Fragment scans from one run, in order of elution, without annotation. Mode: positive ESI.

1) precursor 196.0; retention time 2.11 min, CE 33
strong (>30%): 163.9
medium (5-30%): 163.1 178.1 181.8
weak (<5%): 177.1 179.0

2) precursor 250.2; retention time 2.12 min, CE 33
strong (>30%): 83.9
weak (<5%): 82.0 136.0

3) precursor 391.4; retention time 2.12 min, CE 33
strong (>30%): 219.1
medium (5-30%): 162.0 149.0 220.1 188.2 334.3
weak (<5%): 308.3 279.1 167.0 170.1

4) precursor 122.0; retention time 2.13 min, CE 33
strong (>30%): 104.9 122.0
weak (<5%): 104.1

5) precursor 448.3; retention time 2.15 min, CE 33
strong (>30%): 259.3 301.3 430.3 406.4 284.2 319.2
medium (5-30%): 302.3 431.3 260.3 407.4

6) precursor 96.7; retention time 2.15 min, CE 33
strong (>30%): 96.9 95.9

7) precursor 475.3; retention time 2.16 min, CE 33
strong (>30%): 260.1 242.2 344.2
medium (5-30%): 243.3 457.4 458.3 216.1 197.3
weak (<5%): 456.8 422.5

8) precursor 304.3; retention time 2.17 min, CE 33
strong (>30%): 287.0
medium (5-30%): 286.4 199.2 187.2
weak (<5%): 285.4 111.1 122.1 159.2 214.2

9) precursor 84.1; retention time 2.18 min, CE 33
strong (>30%): 83.9

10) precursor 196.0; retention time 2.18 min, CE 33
strong (>30%): 163.8
medium (5-30%): 163.1 178.1
weak (<5%): 181.9 177.1 179.1

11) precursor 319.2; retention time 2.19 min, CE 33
strong (>30%): 277.2 284.3 302.2
medium (5-30%): 301.4 278.2 285.2 303.2
weak (<5%): 187.0 201.2 259.2

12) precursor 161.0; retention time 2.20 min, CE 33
strong (>30%): 144.0

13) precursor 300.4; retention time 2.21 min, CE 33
strong (>30%): 193.2 250.2
medium (5-30%): 250.8 116.1 272.3 234.4 230.4 216.1 283.1 202.1

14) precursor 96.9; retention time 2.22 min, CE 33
strong (>30%): 97.0
weak (<5%): 55.0

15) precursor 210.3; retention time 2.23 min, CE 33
strong (>30%): 192.2 193.1
medium (5-30%): 191.2

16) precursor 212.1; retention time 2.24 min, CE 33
strong (>30%): 193.1 194.0
medium (5-30%): 192.1 195.1

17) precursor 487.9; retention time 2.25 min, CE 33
strong (>30%): 210.0 209.1
medium (5-30%): 192.0 193.2 191.2 441.3 279.2 148.9
weak (<5%): 470.6 150.1

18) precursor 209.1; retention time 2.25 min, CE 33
strong (>30%): 192.1 191.2 193.1
medium (5-30%): 190.1

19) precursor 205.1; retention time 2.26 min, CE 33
strong (>30%): 188.0

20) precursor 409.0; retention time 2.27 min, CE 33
strong (>30%): 205.1 188.1
weak (<5%): 146.1

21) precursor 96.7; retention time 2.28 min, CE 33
strong (>30%): 96.9 95.8

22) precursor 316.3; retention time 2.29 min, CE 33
strong (>30%): 101.9
medium (5-30%): 123.0 184.1
weak (<5%): 128.1 255.2 115.0 132.9 102.9 124.1 260.3

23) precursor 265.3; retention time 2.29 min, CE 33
strong (>30%): 248.1 177.1
medium (5-30%): 206.0 249.1 113.9 115.0 152.0 178.0
weak (<5%): 89.0 207.2

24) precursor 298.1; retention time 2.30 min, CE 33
strong (>30%): 135.9
medium (5-30%): 162.9
weak (<5%): 137.0 145.0 97.0 279.3 280.2 281.2 166.0

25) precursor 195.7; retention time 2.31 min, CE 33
strong (>30%): 163.8
medium (5-30%): 162.9 177.1
weak (<5%): 178.0 181.9 179.0 181.2

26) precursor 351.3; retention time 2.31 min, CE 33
strong (>30%): 186.0 334.2 333.2
medium (5-30%): 169.1 315.9
weak (<5%): 288.2 141.1 280.1 335.2 166.1

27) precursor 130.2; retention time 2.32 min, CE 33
strong (>30%): 130.1
weak (<5%): 74.1

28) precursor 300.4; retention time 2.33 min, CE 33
strong (>30%): 193.3
medium (5-30%): 216.1 234.3 102.1 123.0 130.0
weak (<5%): 159.1 206.3 217.1 194.2

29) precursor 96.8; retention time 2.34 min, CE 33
strong (>30%): 96.8 95.9

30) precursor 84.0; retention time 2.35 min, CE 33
strong (>30%): 83.9
weak (<5%): 83.1

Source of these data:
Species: Nicotiana tabacum
Strain: White Burley
Material: leaf
Method: LC-MS positive ion mode, Thermo LTQ
Title: M-CMV infected Nicotiana tabacum
